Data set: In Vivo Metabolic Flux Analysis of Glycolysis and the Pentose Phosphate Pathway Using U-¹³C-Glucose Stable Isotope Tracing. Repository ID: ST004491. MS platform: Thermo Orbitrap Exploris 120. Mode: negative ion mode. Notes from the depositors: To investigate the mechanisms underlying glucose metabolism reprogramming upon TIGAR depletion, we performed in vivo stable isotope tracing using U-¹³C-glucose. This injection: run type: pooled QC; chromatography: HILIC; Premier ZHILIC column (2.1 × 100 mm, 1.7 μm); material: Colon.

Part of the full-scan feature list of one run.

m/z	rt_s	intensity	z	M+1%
270.0285	242	2.2e5	-	-
805.9975	242	2.2e5	-	-
201.0709	243	1.4e6	-	-
96.0203	243	6.0e5	-	-
160.0376	243	5.3e5	-	-
203.0740	243	4.5e5	-	-
80.9651	243	4.2e5	-	-
268.0939	243	2.5e5	-	-
92.0129	243	2.2e5	-	-
93.0206	243	1.7e6	-	-
429.9563	243	1.0e6	-	-
81.9531	243	6.7e5	-	-
431.9520	243	6.1e5	1	37
104.0128	243	3.7e5	-	-
94.9808	243	3.4e5	-	-
147.0185	243	2.6e5	-	-
125.0043	243	1.4e6	-	-
755.1354	243	9.0e5	-	-
880.1493	243	8.8e5	-	-
106.9809	243	7.1e5	-	-
146.0346	243	4.0e5	-	-
119.0237	243	3.8e5	-	-
757.1328	243	3.3e5	-	-
150.0230	243	2.6e5	-	-
128.0074	243	1.8e5	-	-
185.0125	244	5.8e5	-	-
229.9873	244	5.2e5	-	-
84.9906	244	4.6e5	-	-
191.0197	244	1.7e6	1	13
380.0914	244	1.1e6	-	-
111.0088	244	7.5e5	-	-
636.1752	244	6.5e5	-	-
316.0344	244	1.9e5	-	-
133.0143	245	7.7e5	-	-
211.0394	245	7.4e5	-	-
135.0424	245	4.7e5	-	-
511.1606	245	4.7e5	-	-
73.0295	245	3.5e5	-	-
99.0451	245	2.5e5	-	-
436.0112	245	2.1e5	-	-
306.0764	245	1.8e5	-	-
332.0445	245	6.9e5	-	-
101.0244	245	5.9e5	-	-
648.2859	245	3.6e5	-	-
386.1463	245	3.4e5	-	-
779.3548	245	3.3e5	-	-
203.9812	245	2.3e5	-	-
437.0092	245	2.3e5	-	-
81.0345	245	2.0e5	-	-
238.0503	245	2.0e5	-	-
103.0037	245	1.0e6	-	-
118.0160	245	4.1e5	-	-
185.0763	245	3.6e5	-	-
145.0619	245	3.5e5	-	-
418.1830	245	3.2e5	-	-
443.0640	245	3.1e5	-	-
116.0717	245	2.7e5	-	-
402.0609	245	2.4e5	-	-
212.0527	245	2.3e5	-	-
318.0491	245	2.2e5	-	-
83.0138	245	2.1e5	-	-
91.0504	245	2.1e5	-	-
299.0875	246	1.5e6	-	-
105.0193	246	1.0e6	-	-
99.0087	246	7.7e5	-	-
189.0880	246	5.8e5	-	-
287.9942	246	5.7e5	-	-
288.9743	246	5.3e5	-	-
72.9931	246	5.2e5	-	-
209.0302	246	4.9e5	-	-
204.9790	246	2.9e5	-	-
133.0267	246	2.4e5	-	-
456.0030	246	2.3e5	-	-
257.0658	246	2.3e5	-	-
222.9896	246	1.8e5	-	-
311.9945	246	1.8e5	-	-
283.1135	246	1.3e6	-	-
116.9285	246	1.2e6	-	-
147.0299	246	8.6e5	-	-
436.1128	246	7.2e5	-	-
466.1235	246	5.7e5	-	-
226.9964	246	4.3e5	-	-
446.0836	246	2.3e5	-	-
91.0036	246	1.8e5	-	-
128.0353	246	1.8e5	-	-
272.9998	246	1.8e5	-	-
276.0274	246	1.8e5	-	-
129.0193	247	1.1e6	-	-
364.0917	247	7.0e5	-	-
173.0091	247	6.6e5	-	-
183.0660	247	5.5e5	-	-
159.0774	247	3.4e5	-	-
156.9908	247	3.1e5	-	-
294.0267	247	2.9e5	-	-
85.0295	247	2.7e5	-	-
230.0519	247	2.7e5	-	-
507.1501	247	2.6e5	-	-
98.9490	247	2.5e5	-	-
112.9855	247	1.8e5	-	-
236.9710	247	7.2e5	-	-
307.0671	247	6.6e5	-	-
235.0370	247	6.2e5	-	-
217.0030	247	4.9e5	-	-
383.1144	247	4.0e5	-	-
154.9474	247	2.8e5	-	-
212.0652	248	1.7e6	-	-
229.0805	248	1.5e6	-	-
252.0465	248	1.2e6	-	-
271.1023	248	1.0e6	-	-
208.1189	248	5.4e5	-	-
119.0170	248	4.0e5	-	-
396.2180	248	2.4e5	-	-
236.9774	248	2.2e5	-	-
540.0778	248	8.9e5	-	-
370.0164	248	8.8e5	-	-
403.0000	248	8.7e5	-	-
458.0749	248	7.0e5	-	-
376.0713	248	6.2e5	-	-
211.0012	248	4.7e5	-	-
294.0684	248	3.6e5	-	-
485.0025	249	1.2e6	-	-
452.0196	249	1.0e6	-	-
534.0227	249	8.3e5	-	-
704.0821	249	5.9e5	-	-
320.9971	249	3.6e5	-	-
282.0571	249	1.6e6	-	-
774.0752	249	1.5e6	-	-
480.9845	249	1.2e6	-	-
616.0252	249	1.0e6	-	-
80.0015	249	6.6e5	-	-
135.0424	249	4.7e5	-	-
121.0156	249	4.4e5	-	-
611.0409	249	9.0e5	-	-
698.0290	249	8.0e5	-	-
145.0268	249	7.9e5	-	-
701.0219	249	7.1e5	-	-
398.9817	249	6.4e5	-	-
106.7839	249	5.2e5	-	-
920.0457	250	1.2e6	-	-
961.5475	250	1.1e6	-	-
619.0192	250	9.8e5	-	-
856.0782	250	7.7e5	-	-
1003.0510	250	5.5e5	-	-
938.0812	250	5.0e5	-	-
447.0661	250	4.5e5	-	-
1002.5496	250	1.6e6	-	-
88.5609	250	1.6e6	-	-
127.0013	250	1.2e6	-	-
373.0104	250	9.1e5	-	-
70.4492	250	8.9e5	-	-
79.5607	250	7.2e5	-	-
650.0117	250	6.3e5	-	-
76.2560	250	5.9e5	-	-
96.7573	250	4.9e5	-	-
920.5485	250	4.9e5	-	-
209.0042	250	4.8e5	-	-
137.7593	250	3.8e5	-	-
203.0740	250	1.3e6	-	-
291.0074	250	1.1e6	-	-
482.9834	250	9.1e5	-	-
97.6724	250	8.8e5	-	-
201.0577	250	8.3e5	-	-
390.0335	250	4.8e5	-	-
362.9813	250	3.3e5	-	-
365.0314	251	1.5e6	-	-
563.9862	251	9.1e5	-	-
455.0133	251	8.4e5	-	-
1043.5509	251	7.9e5	2	134
410.9875	251	7.2e5	-	-
529.0382	251	5.8e5	-	-
116.9725	251	4.1e5	-	-
537.0170	251	9.8e5	-	-
1014.0296	251	7.9e5	-	-
124.0017	251	4.9e5	-	-
693.0417	251	4.7e5	-	-
783.0245	251	4.1e5	-	-
388.0160	251	3.6e5	-	-
985.0089	252	1.4e6	-	-
813.0155	252	1.2e6	-	-
973.0270	252	7.1e5	-	-
903.0052	252	1.8e6	-	-
93.0206	252	1.6e6	-	-
574.9931	252	8.8e5	-	-
895.0184	252	7.7e5	-	-
977.0182	252	4.6e5	-	-
99.0064	252	4.3e5	-	-
973.5311	252	3.6e5	-	-
417.0373	252	3.1e5	-	-
821.0020	253	1.5e6	1	32
738.9993	253	1.3e6	1	22
463.0123	253	3.2e5	-	-
399.9796	253	1.4e6	1	18
656.9964	253	9.9e5	-	-
645.9893	253	8.0e5	-	-
727.9931	253	4.4e5	-	-
280.9785	253	2.8e5	-	-
317.9765	254	1.2e6	-	-
509.0217	254	4.5e5	-	-
492.9903	254	3.9e5	-	-
265.0474	254	3.6e5	-	-
611.0712	254	2.0e5	-	-
316.9789	254	4.7e5	-	-
546.2525	254	3.8e5	-	-
413.0588	254	3.1e5	-	-
370.0166	254	2.5e5	-	-
93.0204	254	1.3e6	-	-
256.2362	254	2.8e5	-	-
823.0741	254	1.7e5	-	-
145.9655	255	1.1e6	-	-
145.0268	255	4.9e5	-	-
780.0051	255	4.4e5	-	-
96.0203	255	4.4e5	-	-
80.0016	255	3.6e5	-	-
577.0651	255	3.1e5	-	-
534.0009	255	3.1e5	-	-
495.0619	255	2.9e5	-	-
75.7821	255	2.6e5	-	-
284.9722	255	2.4e5	-	-
136.0265	255	1.8e5	-	-
93.0206	255	1.7e6	-	-
567.0282	255	1.6e6	1	21
813.0383	255	1.2e6	1	28
928.0433	255	1.2e6	1	26
895.0369	255	7.0e5	1	27
1010.0453	255	6.8e5	1	41
321.0171	255	6.3e5	-	-
135.0425	255	4.7e5	-	-
787.9974	255	3.7e5	-	-
705.9949	255	3.1e5	-	-
241.0100	255	3.0e5	-	-
117.0207	255	3.0e5	-	-
952.0032	255	2.9e5	-	-
194.9641	255	2.9e5	-	-
698.0312	255	2.7e5	-	-
217.0330	255	2.1e5	-	-
160.0376	256	5.5e5	-	-
698.0060	256	4.3e5	-	-
134.0472	256	4.2e5	-	-
146.0345	256	4.1e5	-	-
84.9906	256	3.9e5	-	-
870.0004	256	3.5e5	-	-
119.0237	256	3.4e5	-	-
144.0316	256	2.8e5	-	-
659.0678	256	2.6e5	-	-
216.0818	256	2.0e5	-	-
829.0081	256	1.9e5	-	-
451.9991	256	1.8e5	-	-
331.0557	256	1.7e5	-	-
616.0023	256	4.0e5	-	-
130.0874	256	2.4e5	-	-
220.0261	256	2.3e5	-	-
568.0082	256	1.8e5	1	56
450.1287	256	1.8e5	-	-
335.0335	257	2.0e5	-	-
171.0274	257	4.8e5	-	-
143.9914	257	2.0e5	-	-
259.0911	258	6.6e5	-	-
378.1041	258	4.0e5	-	-
423.1119	258	3.3e5	-	-
365.1354	258	2.7e5	-	-
203.0290	258	2.6e5	-	-
71.0138	258	2.0e5	-	-
341.1088	258	1.8e6	1	14
119.0170	258	6.7e5	-	-
221.0306	258	4.4e5	-	-
85.0043	258	4.1e5	-	-
230.0645	258	3.1e5	-	-
754.9738	258	2.4e5	1	19
672.9709	258	2.4e5	1	24
239.0772	258	1.8e5	-	-
265.0475	258	1.8e5	-	-
208.1190	259	1.4e6	1	10
204.1241	259	3.5e5	-	-
467.1407	259	2.7e5	-	-
392.1674	259	2.0e5	-	-
164.0928	259	1.8e5	-	-
174.0408	260	9.8e5	1	8
242.0799	260	3.2e5	-	-
396.2180	260	3.0e5	-	-
116.9285	260	1.1e6	-	-
114.0197	261	2.6e5	-	-
129.0193	261	1.1e6	-	-
75.0087	261	9.4e5	-	-
112.0516	262	1.4e6	-	-
198.0495	262	2.2e5	-	-
116.0466	262	2.1e5	-	-
137.0358	262	1.9e5	-	-
259.0129	263	9.9e5	1	9
215.0327	263	2.1e5	-	-
236.9710	263	1.1e6	-	-
142.9986	264	1.4e6	-	-
194.9058	264	1.3e6	-	-
115.0037	264	1.3e6	-	-
93.0206	264	8.6e5	-	-
172.9579	264	4.9e5	-	-
71.0138	264	4.6e5	-	-
117.9287	264	4.0e5	-	-
145.0267	264	3.3e5	-	-
161.0217	264	2.9e5	-	-
236.9529	264	2.3e5	-	-
135.0423	264	2.2e5	-	-
96.0203	264	2.1e5	-	-
146.0345	264	2.0e5	-	-
238.9688	264	1.9e5	-	-
112.9856	264	1.8e5	-	-
154.9474	265	7.9e5	-	-
196.9943	265	2.4e5	-	-
195.9058	265	1.7e5	-	-
290.9450	265	3.6e5	1	16
190.9859	265	1.8e5	-	-
112.0516	266	1.5e6	-	-
75.0087	266	1.0e6	1	5
87.0087	266	6.2e5	-	-
281.2486	266	5.5e5	-	-
158.9391	266	4.4e5	-	-
208.9858	266	3.7e5	-	-
156.9908	266	2.5e5	-	-
173.0091	266	1.2e6	1	7
226.9964	266	7.5e5	1	6
275.0539	266	3.5e5	-	-
145.0268	266	3.2e5	-	-
112.9881	266	2.7e5	-	-
161.0217	266	2.7e5	-	-
160.0377	266	2.6e5	-	-
149.0455	266	2.6e5	-	-
118.0159	266	2.1e5	-	-
136.0333	267	2.8e5	-	-
165.0404	267	1.3e6	-	-
75.0087	267	1.1e6	1	4
118.0510	267	1.0e6	-	-
228.0641	267	4.8e5	-	-
105.0193	267	2.6e5	-	-
226.0123	267	2.3e5	-	-
161.0456	268	6.6e5	-	-
239.0772	268	5.7e5	-	-
178.0720	268	3.6e5	-	-
455.0970	268	2.1e5	-	-
249.9867	268	2.0e5	-	-
142.9986	268	1.2e6	-	-
101.0243	268	8.9e5	-	-
156.0278	268	8.0e5	-	-
250.9845	268	4.3e5	-	-
216.0364	268	7.0e5	-	-
265.9952	268	5.1e5	-	-
204.9764	268	3.9e5	-	-
345.0874	268	3.3e5	-	-
171.0386	268	2.7e5	-	-
187.0972	268	2.1e5	-	-
129.0193	269	1.3e6	-	-
160.0377	269	4.6e5	-	-
190.9633	269	3.4e5	-	-
189.9654	269	3.4e5	-	-
121.0156	269	3.4e5	-	-
178.0329	269	3.3e5	-	-
274.9500	269	1.3e6	-	-
256.9394	269	1.1e6	-	-
395.0205	269	4.0e5	-	-
98.9490	269	3.3e5	-	-
257.0153	269	2.6e5	-	-
620.3093	269	2.6e5	2	92
305.9766	269	2.2e5	-	-
351.0567	270	1.0e6	-	-
133.0142	270	1.0e6	-	-
234.9914	270	6.9e5	-	-
135.0424	270	4.8e5	-	-
510.1825	270	4.1e5	-	-
73.0295	270	1.8e6	-	-
99.0087	270	1.4e6	-	-
72.9931	270	1.4e6	-	-
181.0447	270	7.7e5	-	-
131.0349	270	6.3e5	-	-
769.0629	270	5.9e5	-	-
152.9958	270	5.6e5	-	-
145.0268	270	5.1e5	-	-
730.1764	270	4.6e5	-	-
84.9906	270	4.5e5	-	-
421.0751	270	4.3e5	-	-
265.1476	270	2.9e5	-	-
109.0156	270	2.7e5	-	-
305.0447	270	2.6e5	-	-
189.0039	270	2.4e5	-	-
253.0020	270	1.9e5	-	-
95.0138	270	1.8e5	-	-
571.0534	271	1.4e6	-	-
389.0127	271	9.9e5	-	-
174.0170	271	9.0e5	-	-
83.0138	271	8.3e5	-	-
587.0261	271	7.6e5	-	-
358.0461	271	5.1e5	-	-
118.0159	271	4.4e5	-	-
157.0141	271	4.0e5	-	-
133.0268	271	3.6e5	-	-
605.9874	271	3.4e5	-	-
104.0128	271	2.2e5	-	-
606.7566	271	2.2e5	-	-
93.0206	271	1.6e6	-	-
128.0352	271	1.4e6	-	-
161.0218	271	5.8e5	-	-
96.0203	271	5.5e5	-	-
144.0315	271	5.2e5	-	-
